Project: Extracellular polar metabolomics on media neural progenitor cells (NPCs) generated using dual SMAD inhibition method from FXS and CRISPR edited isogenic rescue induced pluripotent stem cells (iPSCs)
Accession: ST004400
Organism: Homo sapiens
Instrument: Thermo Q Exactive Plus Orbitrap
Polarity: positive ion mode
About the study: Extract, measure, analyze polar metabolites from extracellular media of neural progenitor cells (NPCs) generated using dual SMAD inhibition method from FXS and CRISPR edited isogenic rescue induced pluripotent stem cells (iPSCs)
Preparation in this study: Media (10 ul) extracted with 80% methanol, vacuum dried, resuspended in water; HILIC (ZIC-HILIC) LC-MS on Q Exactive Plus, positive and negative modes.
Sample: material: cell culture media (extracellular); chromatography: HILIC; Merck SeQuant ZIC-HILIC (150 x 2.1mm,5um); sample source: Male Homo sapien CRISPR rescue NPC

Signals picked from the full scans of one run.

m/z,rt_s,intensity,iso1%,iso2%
160.034,400,4.0e5,-,-
138.052,400,3.1e5,-,-
327.158,400,2.4e5,-,-
198.112,400,2.2e5,-,-
126.091,400,1.4e5,-,-
161.128,400,1.1e5,-,-
131.082,400,1.0e5,-,-
310.107,400,1.0e5,-,-
114.078,400,9.2e4,-,-
180.102,402,4.5e5,-,-
79.042,402,1.8e5,-,-
450.154,402,1.4e5,-,-
326.123,402,1.3e5,-,-
279.159,402,1.2e5,-,-
216.084,402,1.2e5,-,-
71.063,402,1.2e5,-,-
180.088,402,1.1e5,-,-
384.143,402,1.0e5,-,-
220.133,402,8.7e4,-,-
194.048,403,3.9e5,-,-
191.186,403,2.1e5,-,-
132.149,403,1.9e5,-,-
261.030,403,1.9e5,-,-
355.172,403,1.5e5,-,-
178.086,403,1.0e5,-,-
262.068,403,7.7e4,-,-
116.058,405,5.0e5,-,-
116.080,405,4.6e5,-,-
116.110,405,4.1e5,-,-
182.092,405,2.4e5,-,-
175.119,405,1.9e5,-,-
445.164,405,1.4e5,-,-
280.186,405,1.4e5,-,-
437.132,405,1.2e5,-,-
252.191,405,1.1e5,-,-
170.092,405,1.0e5,-,-
89.072,405,8.2e4,-,-
261.121,405,6.7e4,-,-
142.105,406,1.5e5,-,-
335.091,406,1.4e5,-,-
112.112,406,9.9e4,-,-
148.047,408,1.9e5,-,-
168.102,408,1.4e5,-,-
204.063,408,1.2e5,-,-
164.070,408,1.0e5,-,-
200.058,408,1.0e5,-,-
237.196,408,1.0e5,-,-
83.050,408,9.5e4,-,-
170.096,408,9.0e4,-,-
188.139,408,6.4e4,-,-
255.155,409,3.3e5,-,-
225.144,409,1.8e5,-,-
279.093,409,1.4e5,-,-
183.079,409,1.4e5,-,-
184.108,409,1.2e5,-,-
158.092,409,1.1e5,-,-
103.054,409,1.1e5,-,-
216.123,409,1.1e5,-,-
178.097,409,1.0e5,-,-
124.112,409,6.8e4,-,-
128.118,410,4.5e5,-,-
246.112,410,3.3e5,-,-
228.101,410,3.2e5,-,-
256.069,410,1.9e5,-,-
147.076,410,1.8e5,-,-
222.112,410,1.7e5,-,-
260.058,410,1.7e5,-,-
268.186,410,1.5e5,-,-
381.079,410,1.1e5,-,-
223.107,410,1.0e5,-,-
274.107,410,9.7e4,-,-
261.054,410,9.5e4,-,-
207.149,410,9.2e4,-,-
208.096,410,9.2e4,-,-
124.041,410,8.7e4,-,-
429.100,410,7.4e4,-,-
405.199,410,6.5e4,-,-
179.154,412,3.7e5,-,-
288.202,412,3.2e5,-,-
255.100,412,2.7e5,-,-
339.373,412,2.2e5,-,-
290.102,412,2.0e5,-,-
201.087,412,1.6e5,-,-
294.202,412,1.6e5,-,-
204.123,412,1.2e5,-,-
209.149,412,9.6e4,-,-
200.139,412,9.1e4,-,-
260.091,412,8.0e4,-,-
262.077,412,7.7e4,-,-
216.101,412,5.9e4,-,-
118.091,413,1.6e5,-,-
122.076,413,1.2e5,-,-
94.065,413,1.0e5,-,-
106.099,413,9.9e4,-,-
209.092,413,9.9e4,-,-
169.072,413,8.7e4,-,-
164.092,413,8.4e4,-,-
155.137,413,8.2e4,-,-
223.144,413,7.8e4,-,-
251.096,413,7.4e4,-,-
